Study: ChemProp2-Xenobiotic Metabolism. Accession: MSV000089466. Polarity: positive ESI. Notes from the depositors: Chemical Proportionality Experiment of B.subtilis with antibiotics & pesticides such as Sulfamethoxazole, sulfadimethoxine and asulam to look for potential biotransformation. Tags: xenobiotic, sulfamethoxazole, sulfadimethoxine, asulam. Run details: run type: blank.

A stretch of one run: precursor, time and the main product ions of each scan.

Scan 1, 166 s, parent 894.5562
183.1624=100
74.0971=85
185.1594=32
403.2913=22
147.1857=17
401.2938=14
292.2278=7
405.2885=4
294.2243=4
184.1659=3

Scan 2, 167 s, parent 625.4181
74.0971=100
185.1593=36
183.1624=24
147.1857=9
75.1004=3
219.2538=2

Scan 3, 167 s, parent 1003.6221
183.1625=100
74.0971=60
403.2912=32
401.2942=27
185.1593=25
147.1860=18
292.2284=6
294.2255=5
405.2875=4
184.1671=2
224.9915=2

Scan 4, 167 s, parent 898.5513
74.0971=100
183.1625=87
185.1594=74
403.2921=22
147.1856=19
405.2879=19
184.1659=8
294.2256=7
186.1620=5
75.1007=4
401.2906=4
296.2231=3
132.0550=3
184.8427=3

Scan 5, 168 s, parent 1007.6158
183.1624=100
74.0971=91
185.1594=78
403.2926=44
405.2874=27
147.1857=20
303.3228=12
401.2947=10
184.1656=9
831.3093=7
383.1031=6
294.2255=5
221.0402=5

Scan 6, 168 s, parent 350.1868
74.0971=100
132.0551=67
96.0785=17
324.7686=7
169.8871=6
102.0679=6
199.8484=5
51.9677=5
156.1957=5

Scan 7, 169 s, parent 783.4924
183.1624=100
74.0971=94
147.1855=16
185.1592=15
401.2942=11
292.2271=7
403.2901=4
294.2239=3
365.9372=2

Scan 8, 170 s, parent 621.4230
74.0971=100
183.1624=51
185.1593=13
147.1856=9

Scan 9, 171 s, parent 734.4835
74.0971=100
183.1625=52
185.1594=46
147.1857=12
294.2257=3
75.1005=3
184.1663=2
403.2920=2
405.2886=2

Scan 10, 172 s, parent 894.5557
183.1625=100
74.0971=82
185.1595=33
403.2914=24
401.2940=16
147.1858=16
292.2280=6
294.2256=5
405.2891=5
184.1661=3

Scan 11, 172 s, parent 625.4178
74.0971=100
185.1593=32
183.1624=24
147.1859=7
75.1003=3

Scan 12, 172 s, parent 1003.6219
183.1624=100
74.0971=65
403.2910=30
185.1593=27
401.2942=24
147.1857=17
292.2292=6
405.2882=5
294.2257=4
184.1656=2

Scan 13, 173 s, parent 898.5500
74.0971=100
183.1624=89
185.1594=76
403.2911=22
147.1860=21
405.2875=21
294.2249=8
184.1656=8
296.2221=5
303.3477=5
132.0551=5
407.2847=5
404.2950=4
186.1622=4
401.2943=4
516.9446=3
429.2207=3
420.1887=3
861.2609=3
75.1000=3
236.0174=3

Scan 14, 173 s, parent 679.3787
132.0552=100
74.0971=66
183.1621=20
134.0521=16
205.1447=13
241.1201=11
96.0788=11
350.1886=9
185.1591=7
147.1853=6
352.1841=6
243.1173=6
207.1405=3
75.1003=2

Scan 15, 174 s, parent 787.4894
74.0971=100
183.1626=77
185.1596=52
147.1859=15
403.2917=9
405.2882=9
220.2037=8
294.2256=7
220.2280=6
639.4630=4
331.8643=4
576.0552=4
76.1105=4
734.2667=3
252.2206=3

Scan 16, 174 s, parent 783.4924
183.1625=100
74.0971=91
185.1596=18
147.1859=15
401.2925=9
292.2280=8
403.2893=7
294.2256=4

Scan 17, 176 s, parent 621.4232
74.0971=100
183.1625=51
185.1594=12
147.1857=9

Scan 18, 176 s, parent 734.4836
74.0971=100
183.1624=52
185.1594=47
147.1856=13
294.2252=3
184.1664=3
75.1003=2

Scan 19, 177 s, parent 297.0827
283.0307=100
266.9987=28
91.0575=26
66.0009=13
98.0853=12

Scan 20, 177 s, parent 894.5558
183.1625=100
74.0971=83
185.1595=31
403.2914=23
147.1857=16
401.2936=16
292.2285=7
405.2848=5
294.2242=4
184.1660=3

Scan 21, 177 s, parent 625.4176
74.0971=100
185.1594=37
183.1624=25
147.1857=10
75.1005=3

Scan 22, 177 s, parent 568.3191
132.0552=100
74.0971=62
183.1623=11
96.0789=11
241.1204=7
205.1450=7
186.7896=3
270.2091=3
77.0726=3
145.1250=3
75.9368=3
113.8415=3

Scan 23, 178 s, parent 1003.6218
183.1624=100
74.0971=63
403.2908=33
185.1593=28
401.2934=28
147.1855=15
292.2288=6
405.2885=5
294.2268=3
184.1657=2
403.2308=2

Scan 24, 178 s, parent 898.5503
74.0971=100
183.1624=77
185.1594=69
405.2886=23
403.2919=19
147.1857=18
184.1655=9
294.2251=8
186.1617=6
75.1006=6
296.2216=4
407.2820=3
675.8330=3
292.2289=3
81.9677=2

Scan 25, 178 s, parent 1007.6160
183.1623=100
185.1593=81
74.0970=79
403.2911=47
405.2890=24
147.1856=19
294.2240=10
401.2935=9
303.3124=9
184.1660=7
303.3441=7
336.1743=6
182.8701=5
107.1197=5

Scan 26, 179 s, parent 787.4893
74.0971=100
183.1625=74
185.1594=55
147.1856=18
405.2866=10
294.2231=9
403.2890=9
222.8525=7
719.3344=5
132.0554=4
75.1004=4
301.6776=4
258.7240=4
345.1927=3
306.9163=3

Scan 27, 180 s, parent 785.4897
74.0971=100
183.1625=85
185.1595=35
147.1857=19
403.2910=10
401.2936=6
294.2252=4
405.2857=3
292.2271=3
184.1657=3
353.9142=2

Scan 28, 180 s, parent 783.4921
183.1624=100
74.0971=90
185.1595=18
147.1859=17
401.2938=11
403.2884=7
292.2277=7
221.8452=4
221.8672=3
294.2258=3
667.2966=2
88.9184=2

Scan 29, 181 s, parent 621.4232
74.0971=100
183.1624=53
185.1594=14
147.1857=9

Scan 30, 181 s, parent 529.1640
74.0970=100
303.3457=12
303.3090=12
90.9960=6

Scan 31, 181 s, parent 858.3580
74.0970=100
183.1634=14
420.1007=9
422.0935=7
311.0309=7
327.3356=7
481.4448=6
68.0982=6

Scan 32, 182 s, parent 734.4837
74.0971=100
183.1624=53
185.1594=52
147.1857=14
294.2254=3
184.1656=3
75.1004=3
403.2904=2

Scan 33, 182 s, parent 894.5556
183.1625=100
74.0971=85
185.1595=33
403.2916=23
401.2939=16
147.1858=16
292.2282=7
294.2254=5
405.2887=5
217.2719=4
184.1653=3

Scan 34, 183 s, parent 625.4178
74.0971=100
185.1594=33
183.1623=27
147.1856=8
75.1004=3

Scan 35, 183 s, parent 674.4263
74.0971=100
183.1624=87
185.1595=18
147.1858=14
303.3161=4
292.2284=3
401.2974=2

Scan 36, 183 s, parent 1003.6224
183.1624=100
74.0971=59
403.2910=32
401.2939=27
185.1593=23
147.1859=13
292.2272=7
405.2888=6
403.3481=3
294.2242=3
184.1656=2

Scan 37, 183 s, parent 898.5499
74.0971=100
185.1594=78
183.1625=73
403.2918=23
405.2898=22
147.1857=21
184.1652=8
292.2279=5
294.2243=5
132.0553=3

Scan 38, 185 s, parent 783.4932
183.1625=100
74.0971=94
185.1598=17
147.1858=15
401.2927=10
403.2923=8
292.2270=5
294.2231=3

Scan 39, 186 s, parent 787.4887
74.0971=100
183.1624=67
185.1594=56
147.1862=13
303.3510=8
403.2917=7
294.2250=6
405.2876=5
184.1664=5
303.3094=5
719.5062=4
183.2289=4
414.9300=4
671.4126=4
163.8998=4
132.0556=4
432.8030=3
185.0661=3
88.9147=3
55.9399=3
59.0162=3

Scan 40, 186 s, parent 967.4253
74.0971=100
183.1628=19
420.0975=17
418.1017=13
311.0360=8
913.8784=8
147.1868=8
442.7009=6
303.3289=6

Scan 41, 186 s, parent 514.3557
74.0971=100
183.1626=16
185.1597=14
147.1854=6
259.2938=2
75.9462=2
257.8645=2

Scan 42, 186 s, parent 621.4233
74.0971=100
183.1624=51
185.1594=13
147.1858=9

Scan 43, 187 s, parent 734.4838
74.0971=100
185.1593=49
183.1624=48
147.1858=13
184.1658=3
294.2255=3
403.2903=2
75.1003=2

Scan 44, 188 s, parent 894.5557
183.1624=100
74.0971=82
185.1593=31
403.2912=21
147.1857=17
401.2943=14
292.2283=6
294.2246=5
405.2876=5
217.2740=4
184.1660=3

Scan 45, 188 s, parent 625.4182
74.0971=100
185.1595=36
183.1625=26
147.1857=9
75.1005=3
184.1660=2

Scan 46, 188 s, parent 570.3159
132.0552=100
74.0971=75
134.0522=23
183.1624=13
96.0789=12
205.1445=8
241.1204=6
243.1189=5
222.8640=4
185.1588=4
207.1426=3
147.1856=3
222.8432=3

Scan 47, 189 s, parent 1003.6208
183.1624=100
74.0971=69
403.2908=33
185.1593=32
401.2939=27
147.1857=16
292.2271=6
405.2865=6
294.2234=5
303.3417=3
403.2318=2
184.1659=2

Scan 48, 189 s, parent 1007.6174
183.1625=100
74.0971=88
185.1596=69
403.2915=36
405.2874=29
147.1857=18
401.2941=11
294.2235=7
719.4800=7
131.8282=5
303.3457=5

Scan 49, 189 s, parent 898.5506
74.0971=100
183.1626=72
185.1594=63
403.2920=22
405.2869=17
147.1858=16
294.2245=6
407.2850=4
184.1666=4
303.3468=3
303.3136=3
186.1624=3
490.3177=3
657.6960=2
340.2657=2
147.1230=2
647.1336=2
231.1474=2
201.9480=2

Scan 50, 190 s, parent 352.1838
74.0971=100
132.0550=42
96.0788=20
134.0522=18
221.8794=11
221.9018=9
263.7301=6
186.9337=5
80.9477=5
117.0203=5

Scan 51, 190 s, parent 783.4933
183.1625=100
74.0971=98
147.1858=17
185.1597=15
401.2934=12
292.2281=9
403.2907=7
294.2256=3
